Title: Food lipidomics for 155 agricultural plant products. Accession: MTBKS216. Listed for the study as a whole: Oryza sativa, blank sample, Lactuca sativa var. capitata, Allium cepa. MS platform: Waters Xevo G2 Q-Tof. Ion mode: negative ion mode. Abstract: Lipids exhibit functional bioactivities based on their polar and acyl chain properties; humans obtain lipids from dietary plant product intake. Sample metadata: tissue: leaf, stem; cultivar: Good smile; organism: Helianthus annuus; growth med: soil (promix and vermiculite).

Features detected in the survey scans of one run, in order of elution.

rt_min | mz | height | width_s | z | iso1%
5.86 | 849.613 | 1.9e2 | 2 | - | -
5.86 | 694.472 | 1.5e2 | 3 | - | -
5.87 | 719.613 | 7.2e2 | 4 | - | -
5.87 | 683.648 | 5.6e2 | 2 | - | -
5.87 | 847.624 | 4.2e2 | 2 | - | -
5.87 | 691.442 | 3.1e2 | 2 | - | -
5.87 | 1080.714 | 1.5e2 | 3 | - | -
5.87 | 856.611 | 4.9e2 | 5 | - | -
5.87 | 322.715 | 2.3e2 | 1 | - | -
5.87 | 159.981 | 1.6e2 | 3 | - | -
5.87 | 136.052 | 1.6e2 | 2 | - | -
5.87 | 868.616 | 6.8e2 | 5 | - | -
5.87 | 968.592 | 4.9e2 | 2 | - | -
5.87 | 698.635 | 4.1e2 | 3 | - | -
5.87 | 848.638 | 3.7e2 | 3 | - | -
5.87 | 802.563 | 3.0e2 | 3 | - | -
5.87 | 892.694 | 2.4e2 | 2 | - | -
5.87 | 320.720 | 1.9e2 | 2 | - | -
5.87 | 914.695 | 1.8e2 | 2 | - | -
5.88 | 890.681 | 5.4e2 | 3 | - | -
5.88 | 697.489 | 4.0e2 | 4 | - | -
5.88 | 952.665 | 3.9e2 | 1 | - | -
5.88 | 673.474 | 3.1e2 | 3 | - | -
5.88 | 849.627 | 2.8e2 | 1 | - | -
5.88 | 1014.701 | 1.7e2 | 3 | - | -
5.88 | 766.664 | 2.7e2 | 2 | - | -
5.89 | 109.040 | 6.8e2 | 3 | - | -
5.89 | 968.602 | 1.7e2 | 5 | - | -
5.89 | 106.041 | 1.5e2 | 4 | - | -
5.90 | 505.466 | 5.4e2 | 2 | - | -
5.90 | 694.453 | 3.1e2 | 10 | - | -
5.90 | 952.513 | 1.9e2 | 2 | - | -
5.90 | 101.930 | 1.5e2 | 4 | - | -
5.90 | 855.625 | 6.0e2 | 4 | - | -
5.90 | 887.649 | 4.8e2 | 6 | - | -
5.90 | 748.664 | 4.2e2 | 3 | - | -
5.90 | 779.661 | 3.9e2 | 2 | - | -
5.90 | 749.663 | 3.5e2 | 3 | - | -
5.90 | 952.682 | 2.3e2 | 3 | - | -
5.90 | 137.011 | 1.6e2 | 3 | - | -
5.91 | 762.596 | 5.6e2 | 5 | - | -
5.91 | 520.521 | 5.4e2 | 8 | - | -
5.91 | 780.596 | 5.2e2 | 3 | - | -
5.91 | 940.530 | 2.1e2 | 3 | - | -
5.92 | 180.840 | 7.0e2 | 15 | - | -
5.92 | 763.607 | 4.7e2 | 3 | - | -
5.92 | 954.672 | 1.7e2 | 3 | - | -
5.92 | 195.813 | 1.6e2 | 11 | - | -
5.94 | 854.604 | 7.2e2 | 6 | - | -
5.94 | 732.616 | 5.2e2 | 5 | - | -
5.94 | 695.635 | 4.4e2 | 4 | 1 | 42
5.94 | 935.633 | 4.8e2 | 3 | - | -
5.94 | 792.601 | 4.1e2 | 4 | - | -
5.94 | 793.604 | 3.7e2 | 4 | - | -
5.94 | 123.056 | 2.4e2 | 9 | - | -
5.94 | 750.645 | 1.9e2 | 5 | - | -
5.95 | 731.614 | 6.6e2 | 5 | - | -
5.95 | 897.680 | 3.8e2 | 8 | - | -
5.95 | 899.657 | 2.2e2 | 5 | - | -
5.95 | 877.655 | 2.1e2 | 5 | - | -
5.95 | 733.610 | 1.9e2 | 5 | - | -
5.95 | 881.673 | 1.5e2 | 7 | - | -
5.95 | 134.899 | 1.5e2 | 4 | - | -
5.96 | 842.589 | 6.2e2 | 4 | - | -
5.96 | 914.690 | 3.6e2 | 3 | - | -
5.96 | 899.684 | 2.9e2 | 6 | - | -
5.98 | 659.558 | 2.7e2 | 5 | - | -
5.98 | 922.670 | 2.5e2 | 6 | - | -
5.98 | 814.559 | 2.2e2 | 5 | - | -
5.98 | 982.676 | 1.8e2 | 7 | - | -
5.98 | 909.666 | 1.7e2 | 7 | - | -
5.98 | 812.639 | 1.6e2 | 5 | - | -
5.99 | 930.730 | 5.8e2 | 6 | - | -
5.99 | 920.696 | 4.8e2 | 4 | - | -
6.00 | 842.604 | 5.4e2 | 5 | - | -
6.00 | 587.501 | 4.0e2 | 6 | - | -
6.00 | 673.477 | 3.6e2 | 5 | - | -
6.00 | 843.596 | 2.8e2 | 6 | - | -
6.00 | 954.728 | 2.2e2 | 6 | - | -
6.00 | 948.720 | 1.6e2 | 4 | - | -
6.01 | 925.608 | 2.7e2 | 7 | - | -
6.01 | 601.483 | 2.1e2 | 3 | - | -
6.01 | 144.885 | 2.1e2 | 7 | - | -
6.03 | 437.436 | 6.9e2 | 4 | - | -
6.03 | 543.479 | 5.3e2 | 5 | - | -
6.03 | 544.491 | 4.4e2 | 4 | - | -
6.03 | 848.626 | 1.9e2 | 8 | - | -
6.04 | 1345.111 | 3.7e2 | 3 | - | -
6.04 | 765.628 | 3.5e2 | 6 | - | -
6.04 | 554.451 | 2.1e2 | 3 | - | -
6.04 | 969.528 | 2.0e2 | 7 | - | -
6.04 | 911.609 | 1.9e2 | 7 | - | -
6.05 | 894.629 | 3.5e2 | 7 | - | -
6.05 | 616.534 | 2.1e2 | 3 | - | -
6.07 | 937.522 | 5.8e2 | 10 | - | -
6.07 | 849.616 | 2.6e2 | 5 | - | -
6.07 | 670.455 | 2.0e2 | 7 | - | -
6.07 | 811.639 | 1.9e2 | 5 | - | -
6.08 | 517.572 | 4.8e2 | 5 | - | -
6.08 | 939.558 | 1.9e2 | 9 | - | -
6.10 | 517.693 | 4.0e2 | 6 | - | -
6.10 | 672.478 | 3.4e2 | 9 | - | -
6.10 | 101.937 | 1.5e2 | 6 | - | -
6.10 | 1081.774 | 3.6e2 | 5 | - | -
6.10 | 902.697 | 1.8e2 | 5 | - | -
6.12 | 148.055 | 1.5e2 | 3 | - | -
6.12 | 182.840 | 1.5e2 | 5 | - | -
6.13 | 713.659 | 3.5e2 | 6 | - | -
6.13 | 872.631 | 3.1e2 | 3 | - | -
6.14 | 854.589 | 2.3e2 | 6 | - | -
6.14 | 589.523 | 6.2e2 | 7 | - | -
6.14 | 765.613 | 5.2e2 | 8 | - | -
6.14 | 590.528 | 4.3e2 | 6 | - | -
6.14 | 938.529 | 3.7e2 | 3 | - | -
6.14 | 543.480 | 2.9e2 | 3 | - | -
6.14 | 856.603 | 2.3e2 | 3 | - | -
6.15 | 144.881 | 2.3e2 | 11 | - | -
6.15 | 907.689 | 2.1e2 | 4 | - | -
6.16 | 697.475 | 1.8e2 | 5 | - | -
6.17 | 725.651 | 6.6e2 | 5 | - | -
6.17 | 876.657 | 5.9e2 | 7 | - | -
6.17 | 874.674 | 2.3e2 | 4 | - | -
6.18 | 851.636 | 7.2e2 | 7 | - | -
6.18 | 850.635 | 6.8e2 | 6 | - | -
6.18 | 908.690 | 2.7e2 | 4 | - | -
6.18 | 951.508 | 2.0e2 | 4 | - | -
6.18 | 773.666 | 1.6e2 | 5 | - | -
6.19 | 761.588 | 3.8e2 | 5 | - | -
6.19 | 669.456 | 3.6e2 | 9 | - | -
6.20 | 807.621 | 3.7e2 | 4 | - | -
6.20 | 563.494 | 3.1e2 | 5 | - | -
6.20 | 792.671 | 2.1e2 | 4 | - | -
6.21 | 793.692 | 4.6e2 | 3 | - | -
6.21 | 694.458 | 3.5e2 | 4 | - | -
6.21 | 903.676 | 3.1e2 | 3 | - | -
6.21 | 876.643 | 3.0e2 | 5 | - | -
6.21 | 843.593 | 2.1e2 | 3 | - | -
6.21 | 107.025 | 2.0e2 | 2 | - | -
6.21 | 320.716 | 1.9e2 | 3 | - | -
6.22 | 695.463 | 6.2e2 | 2 | - | -
6.22 | 113.002 | 3.5e2 | 2 | - | -
6.23 | 912.678 | 4.9e2 | 3 | - | -
6.23 | 904.652 | 3.4e2 | 5 | - | -
6.23 | 672.463 | 3.0e2 | 4 | - | -
6.23 | 1101.753 | 3.0e2 | 2 | - | -
6.23 | 937.535 | 5.6e2 | 5 | - | -
6.23 | 911.674 | 4.1e2 | 2 | - | -
6.23 | 563.514 | 3.1e2 | 8 | - | -
6.23 | 124.050 | 2.3e2 | 5 | - | -
6.23 | 966.636 | 1.9e2 | 4 | - | -
6.23 | 898.727 | 5.2e2 | 4 | - | -
6.23 | 962.746 | 2.3e2 | 2 | - | -
6.23 | 673.581 | 2.2e2 | 2 | - | -
6.24 | 996.682 | 4.1e2 | 2 | - | -
6.24 | 946.765 | 3.6e2 | 3 | - | -
6.24 | 827.637 | 3.1e2 | 6 | - | -
6.24 | 137.036 | 2.3e2 | 2 | - | -
6.24 | 872.621 | 1.6e2 | 2 | - | -
6.24 | 231.934 | 3.1e2 | 2 | - | -
6.24 | 187.944 | 2.0e2 | 5 | - | -
6.24 | 907.649 | 1.6e2 | 2 | - | -
6.25 | 696.469 | 5.4e2 | 2 | - | -
6.25 | 669.446 | 4.1e2 | 3 | - | -
6.25 | 902.668 | 3.7e2 | 2 | - | -
6.25 | 912.699 | 3.5e2 | 1 | - | -
6.25 | 697.488 | 3.2e2 | 2 | - | -
6.25 | 900.668 | 3.1e2 | 3 | - | -
6.25 | 938.543 | 3.4e2 | 6 | - | -
6.25 | 195.812 | 3.2e2 | 1 | - | -
6.25 | 806.616 | 2.7e2 | 3 | - | -
6.25 | 884.632 | 2.4e2 | 2 | - | -
6.25 | 142.881 | 2.3e2 | 3 | - | -
6.25 | 199.805 | 1.9e2 | 3 | - | -
6.26 | 899.744 | 4.6e2 | 4 | - | -
6.26 | 898.746 | 3.2e2 | 2 | - | -
6.26 | 764.628 | 2.4e2 | 2 | - | -
6.26 | 121.025 | 1.5e2 | 1 | - | -
6.26 | 937.554 | 6.7e2 | 3 | - | -
6.26 | 123.056 | 4.4e2 | 2 | - | -
6.26 | 144.884 | 3.2e2 | 8 | - | -
6.27 | 157.930 | 2.7e2 | 3 | - | -
6.27 | 692.438 | 1.7e2 | 2 | - | -
6.27 | 941.565 | 1.7e2 | 4 | - | -
6.27 | 1055.753 | 1.6e2 | 4 | - | -
6.27 | 1439.890 | 1.5e2 | 6 | - | -
6.27 | 996.724 | 1.5e2 | 3 | - | -
6.28 | 875.649 | 3.3e2 | 3 | - | -
6.28 | 699.494 | 2.8e2 | 3 | - | -
6.28 | 1101.782 | 2.1e2 | 3 | - | -
6.29 | 518.473 | 3.7e2 | 4 | - | -
6.29 | 195.811 | 2.4e2 | 3 | - | -
6.30 | 595.490 | 2.0e2 | 5 | - | -
6.31 | 696.469 | 3.6e2 | 3 | - | -
6.31 | 906.654 | 3.0e2 | 5 | - | -
6.31 | 951.518 | 1.7e2 | 4 | - | -
6.32 | 691.442 | 5.0e2 | 4 | - | -
6.32 | 912.687 | 3.6e2 | 7 | - | -
6.33 | 1057.763 | 6.1e2 | 5 | 1 | 71
6.33 | 594.483 | 5.1e2 | 4 | - | -
6.33 | 670.458 | 3.3e2 | 5 | - | -
6.33 | 106.044 | 2.8e2 | 2 | - | -
6.33 | 939.545 | 2.3e2 | 7 | - | -
6.33 | 692.472 | 2.9e2 | 4 | - | -
6.33 | 107.027 | 2.1e2 | 3 | - | -
6.33 | 320.716 | 1.8e2 | 3 | - | -
6.34 | 691.459 | 6.4e2 | 7 | - | -
6.34 | 1441.909 | 4.1e2 | 4 | - | -
6.34 | 134.037 | 3.0e2 | 4 | - | -
6.34 | 1442.934 | 2.7e2 | 4 | - | -
6.34 | 793.385 | 1.8e2 | 3 | - | -
6.34 | 905.657 | 1.5e2 | 10 | - | -
6.35 | 841.665 | 5.2e2 | 3 | - | -
6.35 | 911.704 | 2.2e2 | 5 | - | -
6.35 | 547.550 | 2.0e2 | 7 | - | -
6.36 | 952.510 | 2.3e2 | 4 | - | -
6.36 | 904.677 | 2.1e2 | 2 | - | -
6.36 | 1055.784 | 1.6e2 | 4 | - | -
6.37 | 144.882 | 3.8e2 | 3 | - | -
6.37 | 746.638 | 3.0e2 | 3 | - | -
6.37 | 592.549 | 2.5e2 | 5 | - | -
6.37 | 884.635 | 2.1e2 | 7 | - | -
6.37 | 828.644 | 1.8e2 | 3 | - | -
6.38 | 669.456 | 6.5e2 | 6 | - | -
6.38 | 195.812 | 2.3e2 | 5 | - | -
6.38 | 710.670 | 2.3e2 | 4 | 1 | 59
6.38 | 774.666 | 1.7e2 | 4 | - | -
6.38 | 697.483 | 4.2e2 | 1 | - | -
6.38 | 187.941 | 1.5e2 | 4 | - | -
6.39 | 693.451 | 6.3e2 | 25 | 1 | 56
6.39 | 699.497 | 2.1e2 | 3 | - | -
6.39 | 1106.709 | 3.1e2 | 3 | - | -
6.39 | 322.717 | 2.3e2 | 3 | - | -
6.40 | 939.540 | 2.4e2 | 3 | - | -
6.42 | 180.842 | 5.4e2 | 9 | - | -
6.42 | 1068.749 | 5.0e2 | 6 | - | -
6.43 | 755.654 | 4.4e2 | 5 | - | -
6.43 | 852.646 | 3.4e2 | 4 | - | -
6.43 | 1073.754 | 3.2e2 | 6 | 1 | 53
6.43 | 197.811 | 2.4e2 | 8 | - | -
6.44 | 1069.770 | 3.7e2 | 4 | - | -
6.44 | 1073.782 | 2.7e2 | 3 | - | -
6.44 | 951.517 | 2.4e2 | 5 | - | -
6.44 | 1075.766 | 2.2e2 | 4 | - | -
6.44 | 1105.725 | 5.0e2 | 2 | - | -
6.44 | 698.496 | 3.5e2 | 2 | - | -
6.44 | 853.632 | 2.7e2 | 2 | - | -
6.45 | 127.052 | 1.8e2 | 4 | - | -
6.45 | 728.627 | 4.0e2 | 6 | - | -
6.45 | 692.431 | 3.6e2 | 3 | - | -
6.45 | 1107.705 | 2.0e2 | 3 | - | -
6.46 | 159.974 | 5.0e2 | 2 | - | -
6.46 | 697.474 | 4.5e2 | 2 | - | -
6.46 | 766.620 | 1.5e2 | 3 | - | -
6.46 | 672.464 | 5.8e2 | 9 | - | -
6.46 | 518.469 | 4.0e2 | 3 | - | -
6.46 | 547.554 | 1.8e2 | 2 | - | -
6.47 | 842.592 | 4.8e2 | 6 | - | -
6.47 | 1130.758 | 1.9e2 | 2 | - | -
6.47 | 1063.732 | 1.5e2 | 1 | - | -
6.47 | 1008.785 | 6.1e2 | 2 | - | -
6.47 | 669.454 | 6.1e2 | 3 | - | -
6.47 | 1441.912 | 5.7e2 | 9 | - | -
6.47 | 687.596 | 3.0e2 | 2 | - | -
6.47 | 698.481 | 2.6e2 | 2 | - | -
6.47 | 1443.932 | 2.9e2 | 8 | - | -
6.48 | 1103.731 | 3.7e2 | 1 | - | -
6.48 | 873.691 | 2.9e2 | 2 | 1 | 51
6.48 | 694.453 | 4.4e2 | 4 | - | -
6.48 | 916.690 | 3.0e2 | 3 | - | -
6.49 | 691.445 | 3.0e2 | 9 | - | -
6.49 | 793.405 | 2.1e2 | 2 | - | -
6.49 | 1033.781 | 3.2e2 | 3 | - | -
6.50 | 885.672 | 4.8e2 | 2 | - | -
6.50 | 929.709 | 3.1e2 | 4 | - | -
6.50 | 951.514 | 2.4e2 | 4 | - | -
6.50 | 904.676 | 1.8e2 | 3 | - | -
6.51 | 871.628 | 7.4e2 | 5 | - | -
6.51 | 673.479 | 2.9e2 | 3 | - | -
6.51 | 134.034 | 1.4e2 | 4 | - | -
6.51 | 180.841 | 7.2e2 | 17 | - | -
6.51 | 1442.922 | 5.2e2 | 5 | - | -
6.52 | 669.444 | 6.0e2 | 2 | - | -
6.52 | 928.705 | 4.6e2 | 6 | - | -
6.52 | 322.716 | 3.1e2 | 11 | - | -
6.52 | 886.684 | 2.5e2 | 2 | - | -
6.52 | 843.591 | 2.4e2 | 6 | - | -
6.53 | 195.809 | 3.4e2 | 2 | - | -
6.53 | 845.709 | 2.3e2 | 2 | - | -
6.54 | 106.039 | 4.8e2 | 4 | - | -
6.54 | 938.546 | 4.2e2 | 5 | - | -
6.54 | 847.696 | 2.3e2 | 3 | - | -
6.54 | 708.320 | 1.7e2 | 4 | - | -
6.55 | 697.478 | 4.2e2 | 7 | - | -
6.55 | 1033.797 | 3.5e2 | 2 | - | -
6.55 | 197.812 | 2.7e2 | 5 | - | -
6.56 | 674.427 | 1.7e2 | 5 | - | -
6.58 | 582.470 | 6.3e2 | 5 | - | -
6.58 | 610.505 | 5.3e2 | 5 | - | -
6.58 | 659.512 | 2.3e2 | 3 | - | -
6.58 | 134.896 | 1.8e2 | 4 | - | -
6.59 | 1442.903 | 2.7e2 | 7 | - | -
6.60 | 137.007 | 2.4e2 | 3 | - | -
6.60 | 872.628 | 2.0e2 | 4 | - | -
6.60 | 916.710 | 1.5e2 | 4 | - | -
6.61 | 545.927 | 3.4e2 | 2 | - | -
6.61 | 465.464 | 3.3e2 | 6 | - | -
6.61 | 884.631 | 2.8e2 | 3 | - | -
6.61 | 706.350 | 2.1e2 | 8 | - | -
6.61 | 174.953 | 1.9e2 | 5 | - | -
6.62 | 159.977 | 3.8e2 | 6 | - | -
6.62 | 195.810 | 2.5e2 | 6 | - | -
6.62 | 518.473 | 2.0e2 | 6 | - | -
6.62 | 613.478 | 1.8e2 | 5 | - | -
6.63 | 672.475 | 4.1e2 | 12 | - | -
6.63 | 871.621 | 3.7e2 | 6 | - | -
6.63 | 843.581 | 2.3e2 | 5 | - | -
6.63 | 904.674 | 2.2e2 | 5 | - | -
6.63 | 320.718 | 2.0e2 | 8 | - | -
6.63 | 708.480 | 1.5e2 | 8 | - | -
6.64 | 1441.917 | 6.3e2 | 5 | - | -
6.64 | 868.592 | 4.7e2 | 5 | - | -
6.64 | 937.538 | 4.4e2 | 7 | - | -
6.64 | 101.932 | 1.9e2 | 4 | - | -
6.64 | 736.678 | 1.8e2 | 4 | - | -
6.67 | 990.583 | 1.5e2 | 4 | - | -
6.68 | 1007.769 | 6.4e2 | 4 | - | -
6.68 | 517.464 | 6.1e2 | 2 | - | -
6.68 | 197.808 | 2.9e2 | 4 | - | -
6.68 | 913.703 | 2.3e2 | 3 | - | -
6.68 | 769.442 | 1.8e2 | 4 | - | -
6.68 | 782.695 | 1.7e2 | 3 | - | -
6.69 | 669.452 | 7.1e2 | 10 | - | -
6.69 | 915.702 | 3.4e2 | 3 | - | -
6.70 | 604.570 | 1.7e2 | 3 | - | -
6.71 | 951.512 | 2.3e2 | 7 | - | -
6.71 | 124.050 | 2.1e2 | 4 | - | -
6.71 | 142.883 | 1.9e2 | 6 | - | -
6.72 | 1445.946 | 6.8e2 | 6 | - | -
6.72 | 697.471 | 3.7e2 | 5 | - | -
6.72 | 324.715 | 2.3e2 | 2 | - | -
6.72 | 916.697 | 2.6e2 | 5 | - | -
6.72 | 603.561 | 2.4e2 | 2 | - | -
6.72 | 856.605 | 2.4e2 | 4 | - | -
6.72 | 939.540 | 2.2e2 | 2 | - | -
6.72 | 322.713 | 2.3e2 | 4 | - | -
6.73 | 848.594 | 2.5e2 | 2 | - | -
6.73 | 705.483 | 2.2e2 | 2 | - | -
6.73 | 694.451 | 3.9e2 | 5 | - | -
6.73 | 869.608 | 3.3e2 | 2 | - | -
6.73 | 884.647 | 2.0e2 | 5 | - | -
6.73 | 763.599 | 1.8e2 | 2 | - | -
6.74 | 697.484 | 4.0e2 | 2 | - | -
6.74 | 849.609 | 3.6e2 | 2 | - | -
6.74 | 1008.773 | 3.4e2 | 1 | - | -
6.74 | 1465.889 | 1.8e2 | 4 | - | -
6.74 | 696.465 | 5.3e2 | 3 | - | -
6.74 | 137.006 | 2.3e2 | 2 | - | -
6.74 | 107.025 | 1.9e2 | 3 | - | -
6.74 | 673.469 | 3.0e2 | 4 | - | -
6.75 | 872.631 | 3.6e2 | 1 | - | -
6.75 | 608.497 | 2.8e2 | 3 | - | -
6.75 | 1442.898 | 2.3e2 | 3 | - | -
6.75 | 142.882 | 1.8e2 | 2 | - | -
6.75 | 939.519 | 3.0e2 | 2 | - | -
6.75 | 123.058 | 1.9e2 | 2 | - | -
6.76 | 914.686 | 3.3e2 | 3 | - | -
6.76 | 699.487 | 2.7e2 | 2 | - | -
6.76 | 320.713 | 2.4e2 | 4 | - | -
6.77 | 849.625 | 1.6e2 | 2 | - | -
6.77 | 793.425 | 1.6e2 | 4 | - | -
6.78 | 871.629 | 4.8e2 | 9 | - | -
6.78 | 101.935 | 2.3e2 | 5 | - | -
6.78 | 954.520 | 1.6e2 | 2 | - | -
6.78 | 803.565 | 1.5e2 | 4 | - | -
6.79 | 195.814 | 2.2e2 | 3 | - | -
6.79 | 146.878 | 1.8e2 | 1 | - | -
6.79 | 517.468 | 4.3e2 | 2 | - | -
6.79 | 795.444 | 2.1e2 | 2 | - | -
6.79 | 856.618 | 2.0e2 | 2 | - | -
6.79 | 1419.918 | 1.6e2 | 3 | - | -
6.80 | 106.041 | 3.5e2 | 2 | - | -
6.80 | 547.497 | 2.9e2 | 3 | - | -
6.80 | 1447.967 | 2.3e2 | 2 | - | -
6.80 | 322.718 | 1.9e2 | 2 | - | -
6.80 | 1441.907 | 2.9e2 | 3 | - | -
6.80 | 1132.752 | 1.8e2 | 3 | - | -
6.81 | 180.840 | 5.6e2 | 3 | - | -
6.81 | 691.431 | 3.4e2 | 3 | - | -
6.81 | 856.605 | 3.3e2 | 3 | - | -
6.81 | 698.480 | 2.9e2 | 2 | - | -
6.81 | 715.627 | 2.5e2 | 4 | - | -
6.81 | 623.506 | 2.4e2 | 5 | - | -
6.81 | 715.610 | 2.3e2 | 3 | - | -
6.82 | 842.598 | 2.4e2 | 3 | - | -
6.82 | 199.808 | 2.2e2 | 5 | - | -
6.82 | 721.501 | 2.1e2 | 3 | - | -
6.82 | 1131.762 | 1.7e2 | 2 | - | -
6.83 | 197.809 | 4.5e2 | 6 | - | -
6.83 | 195.810 | 3.3e2 | 3 | - | -
6.84 | 657.465 | 3.1e2 | 2 | - | -
